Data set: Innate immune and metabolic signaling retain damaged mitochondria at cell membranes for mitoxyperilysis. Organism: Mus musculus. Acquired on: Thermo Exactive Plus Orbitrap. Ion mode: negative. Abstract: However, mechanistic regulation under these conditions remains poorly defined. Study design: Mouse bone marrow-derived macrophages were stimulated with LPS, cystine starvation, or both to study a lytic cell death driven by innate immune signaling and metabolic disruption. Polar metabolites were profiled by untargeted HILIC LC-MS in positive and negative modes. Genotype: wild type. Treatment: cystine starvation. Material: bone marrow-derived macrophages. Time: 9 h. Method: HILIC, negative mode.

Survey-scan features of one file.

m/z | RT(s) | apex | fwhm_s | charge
75.3932 | 733 | 4.8e4 | 19 | -
791.5577 | 733 | 4.4e4 | 19 | -
75.8925 | 733 | 3.6e4 | 14 | -
329.0852 | 735 | 5.2e5 | 24 | -
112.0516 | 735 | 3.8e5 | 24 | -
362.0776 | 735 | 3.0e5 | 21 | -
234.0803 | 735 | 2.9e5 | 38 | -
267.0862 | 735 | 2.2e5 | 19 | -
91.6330 | 735 | 2.0e5 | 14 | -
297.0678 | 735 | 1.5e5 | 14 | -
140.9863 | 735 | 1.0e5 | 63 | -
291.1029 | 735 | 8.0e4 | 19 | -
266.8036 | 735 | 5.1e4 | 52 | -
187.0192 | 735 | 4.1e4 | 19 | -
221.0122 | 738 | 9.4e5 | 22 | -
203.0496 | 738 | 8.9e5 | 17 | -
281.0543 | 738 | 8.7e5 | 21 | 1
259.1296 | 738 | 7.1e5 | 17 | 1
363.1104 | 738 | 2.9e5 | 12 | -
302.0097 | 738 | 2.8e5 | 24 | -
298.9897 | 738 | 2.6e5 | 22 | -
398.0772 | 738 | 2.0e5 | 10 | -
150.8867 | 738 | 1.9e5 | 10 | -
169.0619 | 738 | 1.8e5 | 19 | -
185.1118 | 738 | 1.7e5 | 170 | -
175.0012 | 738 | 1.2e5 | 14 | -
270.7977 | 738 | 1.1e5 | 12 | -
277.0862 | 738 | 1.1e5 | 26 | -
247.0756 | 738 | 1.0e5 | 70 | -
199.0378 | 738 | 9.9e4 | 14 | -
249.0881 | 738 | 6.0e4 | 26 | -
157.0620 | 738 | 5.2e4 | 12 | -
130.0873 | 738 | 4.5e4 | 29 | -
279.0037 | 738 | 4.1e4 | 17 | -
61.9878 | 740 | 1.1e6 | 73 | -
238.0486 | 740 | 3.8e5 | 22 | 1
166.8350 | 740 | 3.7e5 | 44 | -
162.0421 | 740 | 2.9e5 | 12 | -
220.1074 | 740 | 2.6e5 | 19 | -
166.9837 | 740 | 2.4e5 | 19 | -
220.9708 | 740 | 1.9e5 | 106 | -
88.0402 | 740 | 1.8e5 | 17 | 1
255.0831 | 740 | 1.6e5 | 29 | -
208.9345 | 740 | 1.6e5 | 51 | -
145.0506 | 740 | 1.5e5 | 14 | -
162.0230 | 740 | 1.4e5 | 12 | -
222.9677 | 740 | 1.1e5 | 24 | -
222.0770 | 740 | 1.1e5 | 10 | -
417.1318 | 740 | 9.5e4 | 7 | -
569.2727 | 740 | 9.1e4 | 7 | -
148.0282 | 740 | 8.9e4 | 10 | -
63.7459 | 740 | 7.4e4 | 10 | -
138.0561 | 740 | 5.0e4 | 15 | -
166.0179 | 740 | 4.9e4 | 10 | -
128.0353 | 740 | 4.9e4 | 10 | -
759.5047 | 740 | 4.6e4 | 15 | -
201.0768 | 740 | 4.6e4 | 53 | -
287.0548 | 742 | 3.9e5 | 22 | -
193.0998 | 742 | 2.4e5 | 49 | -
293.1138 | 742 | 1.9e5 | 26 | -
186.0455 | 742 | 1.8e5 | 19 | -
225.0242 | 742 | 1.8e5 | 19 | -
158.9390 | 742 | 1.6e5 | 32 | -
289.0520 | 742 | 1.4e5 | 12 | -
382.1443 | 742 | 7.6e4 | 12 | -
229.1343 | 742 | 6.8e4 | 36 | -
148.9912 | 742 | 6.6e4 | 19 | -
235.0448 | 742 | 5.0e4 | 17 | -
140.0353 | 742 | 3.9e4 | 17 | -
544.2673 | 742 | 3.7e4 | 22 | -
435.2517 | 742 | 3.6e4 | 19 | -
187.0419 | 745 | 1.0e6 | 17 | -
522.2830 | 745 | 4.6e5 | 19 | 1
219.0680 | 745 | 1.9e5 | 22 | -
293.0330 | 745 | 7.1e4 | 12 | -
217.0346 | 745 | 5.6e4 | 17 | -
192.9981 | 745 | 4.5e4 | 37 | -
115.0207 | 745 | 4.3e4 | 12 | -
96.9696 | 745 | 3.9e4 | 42 | -
281.2483 | 745 | 3.8e4 | 49 | -
263.0225 | 747 | 9.7e4 | 27 | -
128.9992 | 747 | 3.9e4 | 52 | -
121.0506 | 747 | 3.6e4 | 19 | -
621.3061 | 750 | 9.9e5 | 12 | 1
152.0232 | 750 | 3.2e5 | 22 | -
449.2039 | 750 | 2.8e5 | 12 | -
241.1192 | 750 | 1.3e5 | 22 | -
153.0304 | 750 | 8.7e4 | 22 | -
623.3227 | 750 | 8.4e4 | 10 | -
520.2673 | 750 | 6.1e4 | 10 | -
316.1207 | 750 | 5.1e4 | 17 | -
887.5691 | 750 | 5.0e4 | 51 | -
181.0717 | 750 | 3.6e4 | 29 | -
291.1016 | 752 | 1.2e5 | 44 | -
643.2901 | 752 | 1.2e5 | 7 | -
137.0356 | 752 | 1.2e5 | 22 | -
645.3057 | 752 | 1.1e5 | 12 | -
215.1036 | 752 | 9.4e4 | 19 | -
258.0550 | 752 | 8.4e4 | 24 | -
510.3197 | 752 | 5.1e4 | 12 | -
